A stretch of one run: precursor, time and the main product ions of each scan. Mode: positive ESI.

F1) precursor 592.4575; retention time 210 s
100.112  127 | 184.073  32 | 277.216  67 | 279.232  186 | 403.357  39 | 521.435  45 | 532.369  30 | 534.344  26 | 539.443  50 | 557.454  288 | 574.404  18 | 574.470  20 | 575.469  417 | 592.451  1000

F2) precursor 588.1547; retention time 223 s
135.062  401 | 326.966  706 | 341.023  59 | 388.984  108 | 399.011  69 | 403.034  151 | 415.038  699 | 465.045  112 | 477.006  45 | 477.052  1000 | 481.082  148 | 493.084  354 | 553.119  290 | 571.134  194 | 588.156  367

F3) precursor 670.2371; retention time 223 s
88.108  79 | 100.113  368 | 279.092  101 | 543.477  28 | 548.139  28 | 610.403  75 | 610.414  30 | 634.368  25 | 634.400  61 | 635.546  15 | 670.232  1000

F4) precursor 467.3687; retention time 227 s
74.097  30 | 88.109  78 | 121.099  46 | 137.057  65 | 141.059  49 | 149.022  177 | 155.072  84 | 323.335  224 | 334.179  101 | 379.344  270 | 379.375  27 | 380.214  216 | 389.338  27 | 391.279  164 | 407.266  28 | 407.350  112 | 408.269  196 | 421.369  645 | 431.353  29 | 449.365  536 | 467.373  1000

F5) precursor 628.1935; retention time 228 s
207.031  69 | 223.063  274 | 266.999  206 | 281.051  212 | 297.082  84 | 341.018  200 | 355.070  928 | 371.101  1000 | 429.089  174 | 445.120  312 | 593.158  96 | 611.167  64 | 628.194  561

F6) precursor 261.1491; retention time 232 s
54.988  44 | 98.976  1000 | 99.979  356 | 139.994  43 | 140.004  216 | 140.959  40 | 141.006  205 | 149.021  82 | 158.995  152 | 159.034  316 | 160.002  199 | 160.038  356 | 178.059  71 | 200.023  60 | 200.059  48 | 201.026  128 | 201.060  211 | 204.181  48 | 220.063  113 | 220.085  50 | 243.207  53

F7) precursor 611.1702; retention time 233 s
207.029  121 | 223.064  316 | 241.076  77 | 267.000  253 | 281.050  127 | 297.084  97 | 341.020  209 | 355.072  942 | 371.104  1000 | 429.090  161 | 445.116  308 | 593.153  112 | 611.170  194

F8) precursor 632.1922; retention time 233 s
209.030  37 | 223.062  88 | 224.062  61 | 225.059  122 | 226.061  33 | 266.999  46 | 267.998  41 | 268.995  102 | 270.992  42 | 281.050  50 | 282.049  40 | 283.049  101 | 284.050  33 | 299.079  41 | 343.016  102 | 344.017  44 | 345.013  57 | 355.070  87 | 356.068  104 | 357.066  466 | 358.069  230 | 359.065  318 | 371.101  86 | 372.101  125 | 373.098  529 | 374.100  267 | 375.096  351 | 431.086  54 | 432.083  34 | 433.085  102 | 447.117  127 | 448.116  67 | 449.115  157 | 597.151  92 | 615.162  80 | 632.188  1000

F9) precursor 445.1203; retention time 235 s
59.060  65 | 73.049  45 | 147.064  90 | 149.095  52 | 189.131  44 | 238.956  66 | 280.888  36 | 280.951  53 | 280.995  71 | 296.993  73 | 322.989  38 | 324.964  115 | 324.994  32 | 338.923  39 | 341.014  627 | 341.029  189 | 359.854  141 | 384.969  42 | 400.236  71 | 403.346  85 | 404.115  71 | 404.132  71 | 410.350  43 | 427.354  344 | 428.368  315 | 429.077  132 | 429.098  125 | 445.123  1000

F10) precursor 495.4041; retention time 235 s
413.268  478 | 417.374  42 | 445.367  110 | 477.392  1000 | 495.404  188

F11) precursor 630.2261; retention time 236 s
207.033  54 | 223.064  217 | 224.065  69 | 225.061  128 | 266.998  117 | 267.999  57 | 268.998  129 | 281.051  127 | 282.051  63 | 283.051  128 | 297.084  49 | 299.079  58 | 341.018  106 | 342.018  55 | 343.016  147 | 355.069  438 | 356.069  319 | 357.068  777 | 371.102  494 | 372.102  290 | 373.099  1000 | 429.091  44 | 431.089  160 | 445.122  71 | 446.124  75 | 447.118  353 | 595.155  130 | 613.167  121

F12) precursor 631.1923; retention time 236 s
223.063  82 | 224.063  60 | 225.060  58 | 226.062  36 | 266.999  54 | 267.998  52 | 268.992  65 | 269.996  42 | 281.053  52 | 282.051  69 | 283.049  59 | 284.055  27 | 297.077  30 | 341.015  32 | 342.022  38 | 343.016  63 | 344.017  66 | 355.071  106 | 356.069  226 | 357.067  325 | 358.070  299 | 371.103  117 | 372.104  337 | 373.097  347 | 374.100  369 | 430.087  26 | 431.086  63 | 432.091  55 | 446.119  68 | 447.115  74 | 448.115  129 | 571.405  42 | 596.151  139 | 599.465  91 | 614.172  75 | 631.192  1000

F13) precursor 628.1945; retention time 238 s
207.032  78 | 223.062  259 | 267.000  213 | 281.050  167 | 297.080  92 | 341.017  142 | 355.070  858 | 371.100  1000 | 429.085  195 | 445.116  289 | 593.155  91 | 611.166  52 | 628.193  735

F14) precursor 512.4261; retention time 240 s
74.100  48 | 88.114  52 | 89.064  53 | 123.119  48 | 127.036  44 | 133.087  81 | 171.063  49 | 175.147  80 | 183.063  51 | 217.067  118 | 237.169  51 | 317.307  59 | 327.201  289 | 337.232  61 | 361.276  63 | 371.331  48 | 375.322  48 | 381.338  200 | 389.337  160 | 399.309  41 | 399.332  79 | 417.340  161 | 421.366  51 | 431.346  69 | 435.346  238 | 449.363  137 | 467.355  121 | 477.352  124 | 495.365  1000

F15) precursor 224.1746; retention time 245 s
77.036  46 | 82.069  27 | 84.075  22 | 93.064  23 | 98.070  42 | 103.075  18 | 111.052  19 | 112.060  26 | 122.073  129 | 123.013  13 | 123.052  123 | 125.074  14 | 140.047  57 | 140.078  77 | 140.091  57 | 140.119  69 | 141.104  157 | 141.128  14 | 141.146  22 | 149.023  57 | 150.027  74 | 163.971  16 | 164.117  34 | 164.125  83 | 165.052  65 | 165.068  23 | 165.103  39 | 165.136  62 | 167.997  24 | 182.057  25 | 182.092  145 | 182.127  325 | 182.163  57 | 207.159  17 | 224.175  1000

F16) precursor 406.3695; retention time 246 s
100.114  21 | 102.140  19 | 122.060  27 | 140.069  453 | 149.021  23 | 207.022  23 | 302.022  31 | 323.167  47 | 345.990  19 | 388.301  25 | 389.311  45 | 406.369  1000

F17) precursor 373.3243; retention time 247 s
57.076  36 | 83.054  115 | 88.115  45 | 111.040  50 | 129.056  144 | 130.053  54 | 130.064  18 | 131.063  36 | 218.125  70 | 230.058  48 | 243.182  25 | 260.198  230 | 261.202  26 | 271.939  39 | 286.173  54 | 311.304  56 | 355.309  60 | 355.326  45 | 356.099  164 | 356.108  209 | 356.326  149 | 373.323  1000

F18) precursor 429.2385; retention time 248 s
57.075  5 | 59.063  128 | 84.082  13 | 88.113  27 | 89.112  17 | 100.114  9 | 102.133  14 | 165.090  52 | 341.017  22 | 342.241  9 | 383.320  9 | 411.374  19 | 429.240  1000

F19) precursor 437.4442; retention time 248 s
88.113  166 | 149.023  645 | 150.027  284 | 167.033  100 | 168.037  61 | 261.140  52 | 262.153  61 | 279.160  68 | 280.164  117 | 338.341  49 | 350.343  78 | 377.325  49 | 391.285  141 | 392.288  1000 | 437.450  96

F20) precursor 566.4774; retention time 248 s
88.113  308 | 369.353  287 | 479.374  117 | 566.475  1000

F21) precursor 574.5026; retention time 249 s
241.218  57 | 311.292  47 | 353.355  48 | 401.417  78 | 419.424  344 | 437.433  846 | 465.429  390 | 521.449  134 | 539.436  69 | 539.466  279 | 557.466  1000 | 574.495  645

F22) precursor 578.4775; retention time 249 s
419.352  120 | 449.362  46 | 461.363  89 | 479.373  565 | 525.467  78 | 543.477  240 | 560.476  41 | 561.486  1000

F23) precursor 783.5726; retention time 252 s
184.071  89 | 393.297  242 | 413.269  140 | 619.397  15 | 721.441  11 | 723.364  14 | 723.447  13 | 724.496  20 | 739.362  12 | 765.537  38 | 765.550  16 | 783.573  1000

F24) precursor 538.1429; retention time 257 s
207.031  531 | 223.063  1000 | 281.051  893 | 297.083  107 | 299.061  159 | 503.107  85 | 521.117  445 | 538.144  345

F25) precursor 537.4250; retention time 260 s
59.064  135 | 60.084  7 | 88.115  18 | 184.071  9 | 296.195  15 | 416.022  9 | 430.078  18 | 479.374  28 | 537.429  1000

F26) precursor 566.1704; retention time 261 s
88.113  326 | 133.101  34 | 157.100  14 | 171.071  24 | 177.128  25 | 289.193  15 | 296.212  20 | 323.332  16 | 343.334  16 | 369.352  31 | 379.358  52 | 381.334  133 | 407.348  16 | 421.361  81 | 421.377  26 | 429.105  14 | 443.338  19 | 449.364  14 | 461.353  14 | 467.369  34 | 479.372  194 | 503.877  15 | 521.130  15 | 548.364  16 | 549.474  26 | 566.178  1000

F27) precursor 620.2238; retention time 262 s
100.113  504 | 230.247  40 | 508.993  40 | 525.208  104 | 525.228  221 | 537.261  85 | 560.070  37 | 585.321  115 | 587.046  166 | 589.193  26 | 603.069  52 | 603.111  52 | 603.153  52 | 603.414  52 | 620.221  1000

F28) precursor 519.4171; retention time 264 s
59.063  117 | 100.112  20 | 129.054  17 | 129.101  54 | 129.137  29 | 177.052  56 | 193.061  14 | 342.022  22 | 347.290  41 | 361.326  33 | 402.341  32 | 413.262  73 | 416.047  15 | 430.097  16 | 436.243  29 | 443.351  38 | 461.358  41 | 486.111  23 | 501.353  341 | 502.141  69 | 519.413  1000

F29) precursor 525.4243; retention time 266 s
59.062  114 | 88.115  13 | 89.114  20 | 100.116  24 | 102.128  14 | 104.113  6 | 108.078  9 | 162.952  11 | 184.070  95 | 262.255  23 | 327.970  20 | 347.232  35 | 347.753  26 | 356.236  33 | 356.741  71 | 376.284  33 | 401.983  6 | 416.025  23 | 430.372  78 | 465.307  63 | 480.372  25 | 490.397  127 | 490.433  19 | 507.365  11 | 508.403  25 | 525.427  1000

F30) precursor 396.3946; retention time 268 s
59.063  1000 | 338.343  182 | 396.392  819

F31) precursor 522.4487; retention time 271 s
69.071  20 | 88.114  478 | 100.114  42 | 114.105  26 | 115.090  26 | 132.140  250 | 165.097  92 | 184.077  65 | 281.055  98 | 355.061  73 | 416.272  98 | 417.319  73 | 427.373  37 | 435.346  264 | 445.111  38 | 445.364  212 | 445.382  63 | 487.378  380 | 487.409  53 | 505.395  40 | 505.423  161 | 522.451  1000

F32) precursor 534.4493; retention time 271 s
83.085  48 | 88.117  49 | 100.114  227 | 143.118  112 | 144.123  39 | 153.051  30 | 221.118  36 | 266.993  40 | 268.993  66 | 269.010  40 | 277.116  27 | 356.066  46 | 357.071  596 | 360.330  46 | 369.015  62 | 376.298  63 | 397.046  113 | 427.082  101 | 435.345  558 | 435.381  102 | 439.107  68 | 439.131  102 | 447.287  69 | 534.451  1000

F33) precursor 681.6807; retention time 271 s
344.350  1000 | 619.402  119 | 621.407  371 | 621.459  59

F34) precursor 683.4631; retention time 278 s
500.444  590 | 623.325  68 | 624.436  1000

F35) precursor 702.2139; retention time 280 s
207.032  62 | 223.064  228 | 266.999  175 | 281.052  275 | 297.083  162 | 315.093  49 | 341.018  405 | 355.070  871 | 371.102  888 | 429.089  688 | 445.120  640 | 519.137  63 | 667.176  224 | 685.187  42 | 702.212  1000

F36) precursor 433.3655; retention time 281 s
55.058  12 | 105.073  9 | 113.057  51 | 125.059  60 | 149.029  11 | 155.069  227 | 167.070  62 | 177.132  9 | 293.216  20 | 335.246  17 | 373.353  13 | 391.353  83 | 415.360  56 | 416.206  14 | 433.367  1000

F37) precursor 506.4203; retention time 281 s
88.077  56 | 88.113  512 | 265.067  127 | 321.121  151 | 377.188  538 | 407.366  58 | 418.377  94 | 433.251  379 | 446.375  87 | 489.312  1000 | 506.414  921

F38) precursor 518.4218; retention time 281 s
55.058  35 | 83.087  27 | 100.112  508 | 431.344  61 | 516.773  22 | 518.422  1000

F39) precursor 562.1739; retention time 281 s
310.997  69 | 389.050  1000 | 467.098  891 | 562.176  355

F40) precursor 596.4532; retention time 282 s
88.110  30 | 151.074  280 | 397.386  64 | 398.382  59 | 399.387  173 | 417.370  680 | 441.369  91 | 483.382  53 | 525.469  69 | 543.396  88 | 543.479  87 | 561.483  118 | 561.500  47 | 596.451  1000

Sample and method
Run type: pooled QC
Method: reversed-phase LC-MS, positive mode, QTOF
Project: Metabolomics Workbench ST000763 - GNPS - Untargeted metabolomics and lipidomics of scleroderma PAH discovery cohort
